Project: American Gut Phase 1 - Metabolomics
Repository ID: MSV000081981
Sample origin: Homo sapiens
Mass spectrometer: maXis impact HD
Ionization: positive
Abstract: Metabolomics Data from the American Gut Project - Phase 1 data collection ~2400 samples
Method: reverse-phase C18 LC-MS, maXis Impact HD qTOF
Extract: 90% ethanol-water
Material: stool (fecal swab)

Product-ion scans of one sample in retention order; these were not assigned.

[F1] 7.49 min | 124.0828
strong (>30%): 124.085
medium (5-30%): 80.051

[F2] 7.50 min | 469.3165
strong (>30%): 469.314
medium (5-30%): 205.116 210.028 215.139 231.090 231.258 283.259 287.716 355.159 365.070 411.310 442.753 449.321 466.288 466.533 467.255 467.301 467.378
weak (<5%): 95.082 149.136 151.116 168.961 187.115 191.134 205.080 289.152 321.194 322.305 352.219 421.354 462.188 467.538 467.804

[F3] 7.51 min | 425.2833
strong (>30%): 425.288
medium (5-30%): 85.097 89.057 99.076 145.022 150.125 165.094 183.040 219.140 299.110 409.302

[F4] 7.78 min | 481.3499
strong (>30%): 86.061 117.092 133.085 184.053 263.072 280.168 295.158 297.252 298.092 301.219 315.302 343.297 370.978 372.992 374.402 433.350 458.129 460.377 462.844 463.415 464.381 478.330 479.326

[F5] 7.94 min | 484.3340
strong (>30%): 85.027 85.064 87.043 115.114 129.088 135.113 167.103 187.108 233.144 301.272 311.293 312.286 447.227 468.437 481.364
medium (5-30%): 117.090 153.001 175.128 370.257 422.263 433.225 464.193 465.227 468.388 481.266 481.757 482.261 482.454

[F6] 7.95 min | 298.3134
strong (>30%): 256.261 298.310
medium (5-30%): 84.078 93.069 116.110 130.117 197.153 221.189 258.260 282.286 296.272
weak (<5%): 251.244 251.896 254.992 257.041 281.056

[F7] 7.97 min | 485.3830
strong (>30%): 485.380
medium (5-30%): 81.030 83.084 115.108 116.074 120.082 173.992 191.170 215.069 227.198 311.293 313.267 319.120 345.270 465.280 474.803 482.352 483.246 483.308 483.362
weak (<5%): 267.284

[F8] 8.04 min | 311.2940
strong (>30%): 82.066 97.066 137.091 184.205 271.281 309.127 309.264

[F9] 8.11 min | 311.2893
strong (>30%): 81.070 125.120 170.149 270.278 309.128 309.321

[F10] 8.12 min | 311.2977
strong (>30%): 309.312
medium (5-30%): 81.069 83.083 88.061 97.102 107.041 123.118 217.189 221.226 239.148 256.265 265.182 270.286 271.178 309.278

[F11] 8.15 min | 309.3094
strong (>30%): 81.072 133.085 270.271 280.913

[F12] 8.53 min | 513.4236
strong (>30%): 256.263 511.372
medium (5-30%): 81.068 83.084 89.058 158.948 196.204 233.170 233.218 285.300 310.704 411.285 425.297 435.282 494.456 496.208 510.384 510.481 511.000

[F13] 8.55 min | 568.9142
strong (>30%): 81.032 86.061 97.099 115.112 154.105 173.150 175.126 185.132 202.137 223.068 243.178 248.153 282.277 283.286 310.300 315.292 339.314 347.275 353.291 402.194 487.327 565.411 565.571 566.408
medium (5-30%): 117.052 214.154 217.111 251.179 256.033 309.323 311.314 398.753 411.744 444.983 486.891 508.278

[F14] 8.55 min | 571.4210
strong (>30%): 569.404
medium (5-30%): 81.029 87.041 115.112 117.089 133.098 173.155 175.143 177.113 183.074 185.135 201.130 203.161 210.813 214.158 229.134 231.176 243.176 248.174 272.707 289.239 313.271 389.281 568.577
weak (<5%): 99.078 101.087 157.119 233.174 241.011 307.333 429.267 453.238 485.336 569.542

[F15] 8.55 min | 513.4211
strong (>30%): 117.089 175.130 233.178 511.360
medium (5-30%): 108.081 109.096 115.076 158.089 175.935 207.078 233.885 309.234 334.241 465.357 466.256 475.279 506.292 510.407 510.508 510.602 511.415

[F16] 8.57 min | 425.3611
strong (>30%): 425.356
medium (5-30%): 87.042 97.098 110.102 117.090 156.137 175.126 181.965 184.130 284.804 299.142 310.292 322.141 326.214 336.326 423.371

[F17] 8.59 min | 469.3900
strong (>30%): 467.540 469.391
medium (5-30%): 84.093 127.027 127.149 133.091 135.122 151.965 159.112 177.127 215.998 282.056 297.249 301.278 305.126 313.277 322.268 422.338 448.272 451.303 466.530 467.306 467.337

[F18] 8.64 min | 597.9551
strong (>30%): 117.090 214.157 310.314 311.312 594.601
medium (5-30%): 87.046 99.080 115.110 123.117 145.071 173.152 179.100 190.875 198.008 207.010 238.253 249.154 257.245 259.032 286.067 291.175 298.735 312.326 325.269 328.339 339.315 351.290 365.242 380.296 384.733 433.293 543.369 558.023 581.489 594.412 595.601

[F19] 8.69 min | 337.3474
strong (>30%): 337.343
medium (5-30%): 81.070 97.099 111.079 111.117 117.092 123.116 125.132 128.106 129.087 139.108 153.130 171.134 175.137 195.120 201.127 214.871 215.178 223.241 237.214 268.274 300.051 335.354

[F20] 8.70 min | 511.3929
strong (>30%): 511.397
medium (5-30%): 117.086 123.116 127.114 142.029 177.113 213.160 258.266 283.265 301.253 313.052 457.458 465.349 469.347 470.324 508.463 508.542 508.576 509.380 509.476 509.548 509.597
weak (<5%): 455.221

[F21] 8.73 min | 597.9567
strong (>30%): 81.031 87.041 115.111 173.152 214.154
medium (5-30%): 101.095 132.033 157.098 166.098 167.054 177.147 186.129 190.907 203.137 215.159 243.177 254.129 259.123 269.718 269.734 281.119 286.693 289.232 291.219 305.244 310.315 311.322 328.333 339.320 387.288 443.293 476.678 523.454 558.012 594.601 596.408

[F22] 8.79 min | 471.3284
strong (>30%): 471.325
medium (5-30%): 119.085 177.095 184.213 187.081 233.178 299.250 321.331 359.268 385.244 468.384 469.367
weak (<5%): 469.202 469.402

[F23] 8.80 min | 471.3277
strong (>30%): 471.322
medium (5-30%): 121.102 131.085 187.114 216.174 239.176 256.074 284.815 307.109 368.263 409.219 413.309 450.472 455.350 460.435 468.258 468.533 469.216 469.361

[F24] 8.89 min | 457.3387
strong (>30%): 457.339
medium (5-30%): 107.086 122.105 149.097 187.109 190.904 208.912 223.108 305.232 402.354
weak (<5%): 299.146 391.302

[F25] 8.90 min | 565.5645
strong (>30%): 282.278 299.304 310.310 311.312 565.572
medium (5-30%): 81.030 97.103 101.059 101.099 109.097 133.106 147.117 175.119 190.899 215.137 234.173 235.178 247.830 281.293 283.242 283.273 284.278 302.197 305.859 307.060 307.299 309.328 312.325 327.330 398.275 409.265 483.343 516.301 525.832 563.317 563.358

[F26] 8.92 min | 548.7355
strong (>30%): 117.090
medium (5-30%): 79.063 87.046 87.055 122.065 146.111 157.122 159.134 175.131 189.081 209.046 216.926 226.166 231.155 233.169 235.172 241.218 249.167 269.219 280.253 281.873 284.298 290.824 291.220 299.256 393.967 398.130 479.317 487.142 493.969 503.283 528.473 545.483 546.482 546.688
weak (<5%): 265.061

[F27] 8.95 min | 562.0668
strong (>30%): 282.278 310.309 559.378
medium (5-30%): 87.043 281.294 291.216 299.309 309.319 327.336 515.318 548.558 559.470 560.383
weak (<5%): 81.030 111.117 116.992 120.042 124.086 125.082 137.129 195.098 215.146 231.131 242.029 273.182 308.842 311.315 328.332 331.741 349.066 480.327 503.319 516.326 533.079 541.396 558.503

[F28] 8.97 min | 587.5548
strong (>30%): 81.029 98.979 99.080 113.060 175.126 204.977 228.189 270.984 299.263 349.972 558.021 584.465 586.045
medium (5-30%): 87.043 117.094 134.090 156.094 183.952 189.132 210.923 225.074 228.906 229.950 267.936 269.965 287.303 302.295 388.305 446.297 455.973 459.312 460.247 540.015 548.552 568.521 584.580

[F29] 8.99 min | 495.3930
strong (>30%): 98.984
medium (5-30%): 81.072 87.041 116.994 139.147 188.100 267.175 268.164 293.164 304.326 435.360 436.364 457.335
weak (<5%): 137.008 176.918 206.156 207.086 242.241 271.024 282.813 285.176 302.823 311.297 437.247 445.282 446.354 493.239 493.430 493.549

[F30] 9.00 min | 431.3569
strong (>30%): 98.983
medium (5-30%): 116.994 167.067 267.167 429.282 431.355
weak (<5%): 90.977 109.064 145.009 161.058 163.113 165.091 178.095 179.068 207.100 221.122 316.222 375.294 385.226 429.372
